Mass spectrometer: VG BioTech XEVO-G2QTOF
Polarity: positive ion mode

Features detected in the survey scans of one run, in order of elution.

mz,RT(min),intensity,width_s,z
258.074,2.40,1.5e2,4,-
148.060,2.41,1.1e2,6,-
156.966,2.41,1.1e2,6,-
126.072,2.44,2.9e2,4,-
265.115,2.44,2.2e2,4,-
155.033,2.44,2.1e2,5,-
158.084,2.44,1.6e2,4,-
158.081,2.46,3.3e2,6,-
373.111,2.46,1.2e2,6,-
96.960,2.46,1.1e2,9,-
154.988,2.48,1.9e2,3,-
159.963,2.48,1.2e2,4,-
171.989,2.49,2.2e2,7,-
709.202,2.49,1.9e2,5,-
219.049,2.50,1.5e2,1,-
147.043,2.51,2.8e2,3,-
177.051,2.51,1.4e2,2,-
261.085,2.51,1.4e2,3,-
603.216,2.52,1.2e2,4,-
954.378,2.53,1.3e2,1,-
146.116,2.53,1.0e2,2,-
149.931,2.54,1.4e2,3,-
130.049,2.54,1.6e2,3,-
182.993,2.54,1.4e2,4,-
163.035,2.55,1.4e2,5,-
127.041,2.55,1.0e2,3,-
335.108,2.58,3.2e2,3,-
266.161,2.58,2.9e2,3,-
182.981,2.58,2.8e2,3,-
195.063,2.58,2.6e2,3,-
454.198,2.58,2.0e2,3,-
139.041,2.58,1.7e2,1,-
169.977,2.59,3.0e2,6,-
171.993,2.59,2.8e2,6,-
986.363,2.59,1.7e2,1,-
808.289,2.59,1.3e2,3,-
342.207,2.59,3.5e2,4,-
647.274,2.59,1.5e2,5,-
102.033,2.59,1.1e2,1,-
822.312,2.59,1.8e2,5,1
135.102,2.59,1.5e2,1,-
504.128,2.59,1.3e2,1,-
130.046,2.60,2.1e2,1,-
113.060,2.60,1.2e2,8,-
153.125,2.60,1.1e2,2,-
322.151,2.60,2.4e2,2,-
154.990,2.60,1.6e2,4,-
184.986,2.60,1.3e2,2,-
454.189,2.60,3.4e2,2,-
519.143,2.60,2.2e2,2,-
438.115,2.60,2.1e2,2,-
822.294,2.60,1.4e2,3,-
955.318,2.60,1.2e2,2,-
498.194,2.61,1.8e2,1,-
111.983,2.61,1.1e2,1,-
142.084,2.61,1.9e2,1,-
168.067,2.61,1.8e2,3,-
647.249,2.61,1.7e2,2,-
89.508,2.61,1.6e2,3,-
158.001,2.61,1.4e2,9,-
793.302,2.61,3.0e2,1,1
1014.352,2.61,3.0e2,3,-
265.155,2.61,2.1e2,2,-
130.049,2.61,1.8e2,1,-
252.141,2.61,1.7e2,5,-
178.058,2.61,1.5e2,6,-
1015.393,2.61,1.5e2,1,-
98.985,2.62,1.1e2,2,-
182.986,2.62,3.2e2,2,-
111.019,2.62,3.1e2,7,-
1014.373,2.62,2.5e2,3,-
438.107,2.62,2.5e2,2,2
630.249,2.63,1.9e2,1,-
252.151,2.63,1.2e2,1,-
130.047,2.63,2.4e2,2,-
166.084,2.63,1.1e2,2,-
266.664,2.63,1.0e2,2,-
474.102,2.63,2.2e2,3,-
186.959,2.63,2.2e2,2,-
113.962,2.63,1.9e2,3,-
199.986,2.64,1.4e2,7,-
229.154,2.64,1.4e2,1,-
115.076,2.64,1.8e2,2,-
154.989,2.64,1.8e2,8,-
182.983,2.65,3.1e2,2,-
239.148,2.65,2.6e2,2,-
160.095,2.65,1.6e2,3,-
229.158,2.65,1.5e2,4,-
498.195,2.65,1.3e2,2,-
207.063,2.66,3.0e2,5,-
804.140,2.66,1.7e2,3,-
660.260,2.66,1.6e2,4,1
747.155,2.66,2.2e2,6,-
356.099,2.66,1.7e2,4,-
112.017,2.66,1.4e2,2,-
136.059,2.66,1.1e2,3,-
661.261,2.66,1.1e2,6,-
736.155,2.67,2.2e2,3,-
724.211,2.67,1.8e2,3,-
735.652,2.67,1.4e2,3,-
515.103,2.68,2.9e2,6,-
706.160,2.68,2.1e2,3,-
248.120,2.68,1.8e2,3,-
499.136,2.68,1.1e2,6,-
705.175,2.69,3.0e2,6,-
202.955,2.69,1.1e2,8,-
308.093,2.69,1.1e2,4,-
169.975,2.69,3.1e2,6,-
723.171,2.69,2.3e2,2,1
341.068,2.69,2.3e2,5,-
690.255,2.69,2.0e2,1,-
499.117,2.69,2.0e2,4,-
726.211,2.69,1.1e2,2,-
251.132,2.70,3.1e2,5,-
747.140,2.70,2.0e2,5,-
711.183,2.70,1.4e2,3,-
692.147,2.74,1.4e2,4,-
251.137,2.75,2.6e2,9,-
726.219,2.75,1.8e2,3,-
747.171,2.75,1.4e2,5,-
149.930,2.75,1.2e2,6,-
289.114,2.75,2.1e2,4,-
448.200,2.75,2.8e2,4,-
808.111,2.75,1.9e2,4,-
710.188,2.75,1.9e2,1,-
182.981,2.75,1.7e2,3,-
112.018,2.75,1.5e2,6,-
148.062,2.75,1.1e2,4,-
307.169,2.76,3.3e2,2,-
630.249,2.76,1.4e2,3,-
517.138,2.76,2.8e2,4,1
630.234,2.76,2.7e2,2,-
111.984,2.76,1.3e2,3,-
199.990,2.77,1.8e2,9,-
448.190,2.77,1.8e2,2,-
691.188,2.78,3.0e2,2,1
674.147,2.78,2.6e2,4,-
202.950,2.78,2.1e2,9,-
748.153,2.78,1.4e2,2,-
808.129,2.78,1.6e2,7,-
727.217,2.78,1.2e2,4,-
96.961,2.78,1.1e2,6,-
169.978,2.78,2.6e2,3,-
402.573,2.79,2.4e2,3,-
182.986,2.80,2.0e2,3,-
659.156,2.80,1.2e2,3,-
146.061,2.80,1.8e2,4,-
159.090,2.80,1.3e2,2,-
192.065,2.81,2.5e2,1,-
113.964,2.81,2.0e2,9,-
181.084,2.81,1.5e2,3,-
181.049,2.81,1.4e2,4,-
209.097,2.81,1.4e2,3,-
89.506,2.81,1.4e2,4,-
171.148,2.81,1.3e2,3,-
808.113,2.81,1.0e2,3,-
171.991,2.82,3.0e2,1,-
658.152,2.82,2.2e2,8,-
913.281,2.82,1.3e2,4,-
164.042,2.83,1.1e2,5,-
130.050,2.83,1.4e2,11,-
154.990,2.83,1.2e2,5,-
674.158,2.84,2.7e2,2,-
179.033,2.84,2.6e2,2,-
661.181,2.84,2.2e2,2,-
341.091,2.84,1.5e2,2,-
190.087,2.85,3.0e2,5,-
130.065,2.85,1.4e2,5,-
762.113,2.85,1.3e2,2,-
171.996,2.85,1.2e2,5,-
515.127,2.85,2.7e2,4,-
231.171,2.85,2.4e2,4,-
726.237,2.85,2.1e2,4,-
692.160,2.85,1.5e2,4,-
726.218,2.86,2.1e2,4,-
723.175,2.86,2.0e2,5,-
601.095,2.86,1.1e2,5,-
128.950,2.89,3.3e2,9,-
295.063,2.89,1.5e2,3,-
735.667,2.89,1.3e2,3,-
762.130,2.89,1.1e2,4,-
705.168,2.89,3.3e2,4,-
660.170,2.89,2.9e2,5,-
803.139,2.89,1.9e2,6,-
721.185,2.89,1.8e2,4,-
382.060,2.89,1.5e2,5,-
708.158,2.89,1.1e2,4,-
487.119,2.90,1.6e2,5,-
153.126,2.90,1.2e2,2,-
658.139,2.90,1.1e2,5,-
487.129,2.91,1.4e2,5,-
724.199,2.91,1.4e2,4,-
516.108,2.91,1.2e2,3,-
383.063,2.91,1.2e2,4,-
721.158,2.91,1.8e2,3,-
447.111,2.92,2.1e2,6,-
141.092,2.92,1.1e2,5,-
182.986,2.92,3.2e2,6,-
251.145,2.93,2.3e2,3,-
465.114,2.94,1.7e2,2,-
723.186,2.94,1.1e2,3,-
774.210,2.94,3.2e2,3,-
773.237,2.94,2.6e2,2,-
159.961,2.94,1.2e2,3,-
465.095,2.95,2.5e2,2,-
186.958,2.95,2.5e2,6,-
692.185,2.95,1.2e2,2,-
407.129,2.95,2.2e2,2,-
207.101,2.95,1.8e2,2,-
822.300,2.95,1.5e2,3,-
130.969,2.96,2.3e2,2,-
130.052,2.96,1.5e2,3,-
708.176,2.96,1.3e2,2,-
141.961,2.96,1.8e2,1,-
322.141,2.97,1.3e2,2,-
370.095,2.97,1.2e2,1,-
823.321,2.97,1.1e2,2,-
393.060,2.97,1.6e2,2,-
327.109,2.97,1.2e2,2,-
369.077,2.97,1.2e2,3,-
322.153,2.97,1.2e2,1,-
186.954,2.98,3.4e2,4,-
353.087,2.98,3.4e2,3,-
478.238,2.98,1.7e2,1,-
148.058,2.98,1.4e2,1,-
658.171,2.98,1.3e2,5,-
153.088,2.98,1.2e2,3,-
169.978,2.98,2.9e2,6,-
202.951,2.98,2.9e2,4,-
169.087,2.98,2.2e2,3,-
112.018,2.98,1.7e2,4,-
627.172,2.99,2.6e2,1,-
660.165,2.99,2.3e2,2,-
503.257,2.99,1.9e2,2,-
707.169,2.99,1.6e2,2,-
517.135,2.99,1.1e2,2,-
111.043,2.99,1.1e2,2,-
180.101,2.99,1.0e2,2,-
595.170,2.99,2.2e2,2,-
171.101,2.99,1.1e2,2,-
147.927,2.99,1.1e2,3,-
353.084,2.99,3.2e2,1,-
182.983,2.99,3.0e2,2,-
691.188,2.99,2.3e2,2,-
822.312,2.99,1.6e2,2,-
128.949,3.00,2.6e2,2,-
113.964,3.00,1.6e2,5,-
130.048,3.00,1.6e2,1,-
692.172,3.00,1.9e2,1,-
160.096,3.00,1.6e2,3,-
167.108,3.00,1.1e2,2,-
171.990,3.00,2.2e2,2,-
403.089,3.00,1.3e2,2,-
138.054,3.01,1.8e2,3,-
89.507,3.01,1.3e2,9,-
156.968,3.01,1.2e2,2,-
171.994,3.01,2.9e2,5,-
186.957,3.01,3.5e2,2,-
153.131,3.01,1.9e2,2,-
595.162,3.01,1.6e2,2,-
356.112,3.01,1.3e2,2,-
111.019,3.02,3.4e2,9,-
169.974,3.02,2.2e2,3,-
426.177,3.02,1.3e2,1,-
265.156,3.02,3.1e2,1,-
153.127,3.02,2.0e2,3,-
149.930,3.02,1.2e2,6,-
188.959,3.02,1.2e2,6,-
365.137,3.02,2.8e2,5,-
141.093,3.02,1.5e2,2,-
144.082,3.02,1.4e2,2,-
158.004,3.02,1.3e2,3,-
127.074,3.03,1.9e2,3,-
454.026,3.06,2.6e2,5,-
377.082,3.06,2.1e2,7,-
270.002,3.06,1.7e2,4,-
747.151,3.07,2.6e2,7,-
449.038,3.07,1.7e2,8,-
179.035,3.08,2.8e2,7,-
135.043,3.08,2.5e2,4,-
761.110,3.08,1.9e2,5,-
735.655,3.08,1.5e2,3,-
129.054,3.08,1.4e2,6,-
398.150,3.08,1.3e2,3,-
562.113,3.08,1.2e2,5,-
940.161,3.08,1.2e2,6,-
913.728,3.10,2.3e2,5,-
139.038,3.10,2.0e2,5,-
1115.225,3.10,1.5e2,4,-
747.174,3.10,1.4e2,7,-
710.206,3.10,1.2e2,8,-
601.076,3.11,2.6e2,6,-
182.983,3.11,1.8e2,4,-
335.078,3.11,1.1e2,7,-
163.010,3.13,2.4e2,8,-
551.631,3.13,2.2e2,6,2
551.617,3.13,1.8e2,6,-
157.048,3.13,1.4e2,7,-
307.080,3.13,1.3e2,4,-
454.017,3.14,2.5e2,7,-
270.010,3.14,2.2e2,7,-
498.017,3.14,2.0e2,7,-
344.134,3.15,2.6e2,5,-
408.011,3.15,1.6e2,10,-
709.221,3.15,1.3e2,7,-
148.061,3.15,1.2e2,8,-
141.961,3.15,1.1e2,7,-
182.987,3.16,2.3e2,6,-
319.116,3.16,2.1e2,4,-
217.543,3.16,2.0e2,7,-
709.204,3.19,3.3e2,3,-
499.012,3.19,1.1e2,6,-
169.978,3.20,2.4e2,5,-
127.075,3.20,1.9e2,8,-
400.153,3.20,1.7e2,1,-
153.090,3.21,1.2e2,8,-
89.506,3.21,1.1e2,3,-
141.958,3.21,1.9e2,3,-
394.064,3.21,1.2e2,3,-
473.236,3.22,1.7e2,5,-
238.059,3.22,1.5e2,3,-
498.005,3.22,1.3e2,4,-
181.047,3.22,2.5e2,2,-
470.229,3.22,1.9e2,4,-
129.092,3.23,1.1e2,3,-
186.954,3.24,2.2e2,4,-
149.932,3.24,1.1e2,4,-
171.149,3.25,1.6e2,4,-
188.957,3.25,1.6e2,9,-
158.000,3.25,1.5e2,3,-
822.293,3.26,1.7e2,3,-
421.185,3.27,2.1e2,2,-
425.158,3.27,1.2e2,3,-
259.081,3.28,1.2e2,3,-
456.067,3.28,2.6e2,3,-
295.102,3.28,1.9e2,3,-
167.108,3.28,1.8e2,2,-
98.985,3.28,1.6e2,3,-
202.951,3.28,1.4e2,8,-
325.140,3.28,1.2e2,3,-
149.929,3.28,1.1e2,6,-
128.952,3.29,3.3e2,6,-
171.990,3.29,2.7e2,2,-
709.206,3.29,2.0e2,4,-
112.019,3.30,1.7e2,4,-
147.043,3.31,3.2e2,3,-
186.957,3.31,3.1e2,9,-
165.056,3.31,2.6e2,3,-
354.090,3.31,2.0e2,4,-
202.949,3.31,1.5e2,3,-
182.989,3.31,1.5e2,3,-
393.043,3.31,1.1e2,4,-
171.994,3.31,3.0e2,5,-
127.075,3.31,2.3e2,3,-
461.132,3.31,2.1e2,3,-
169.975,3.34,2.4e2,5,-
171.104,3.34,2.3e2,3,-
128.948,3.34,2.0e2,5,-
595.165,3.34,1.9e2,2,-
251.137,3.34,1.6e2,3,-
472.251,3.34,1.4e2,4,-
112.016,3.34,2.3e2,4,-
407.138,3.34,1.4e2,2,-
183.101,3.34,1.2e2,2,-
154.990,3.35,2.3e2,6,-
158.003,3.35,1.6e2,10,-
102.033,3.35,1.2e2,5,-
184.987,3.35,1.1e2,10,-
113.962,3.35,1.4e2,4,-
147.930,3.35,1.2e2,3,-
182.983,3.36,3.1e2,6,-
178.054,3.36,1.7e2,2,-
171.099,3.36,1.5e2,5,-
746.173,3.36,1.2e2,6,-
199.987,3.36,1.1e2,2,-
171.997,3.36,1.6e2,2,-
149.928,3.36,1.1e2,2,-
112.019,3.37,2.3e2,2,-
470.148,3.37,3.5e2,7,-
377.083,3.37,2.1e2,4,-
707.175,3.37,1.2e2,8,-
517.138,3.37,1.1e2,5,-
371.113,3.38,2.2e2,4,-
141.954,3.38,1.1e2,5,-
551.111,3.38,1.1e2,4,-
147.065,3.40,3.1e2,3,-
551.125,3.40,2.7e2,4,-
601.089,3.40,2.6e2,4,-
288.014,3.40,1.7e2,4,-
209.154,3.40,1.7e2,3,-
560.609,3.40,1.6e2,4,-
550.113,3.40,1.6e2,5,-
177.019,3.42,1.4e2,7,-
270.009,3.43,1.3e2,6,-
113.966,3.44,1.5e2,5,-
202.950,3.45,1.5e2,9,-
148.061,3.45,1.3e2,10,-
177.050,3.48,2.8e2,6,-
171.993,3.48,2.3e2,11,-
426.164,3.48,2.0e2,5,-
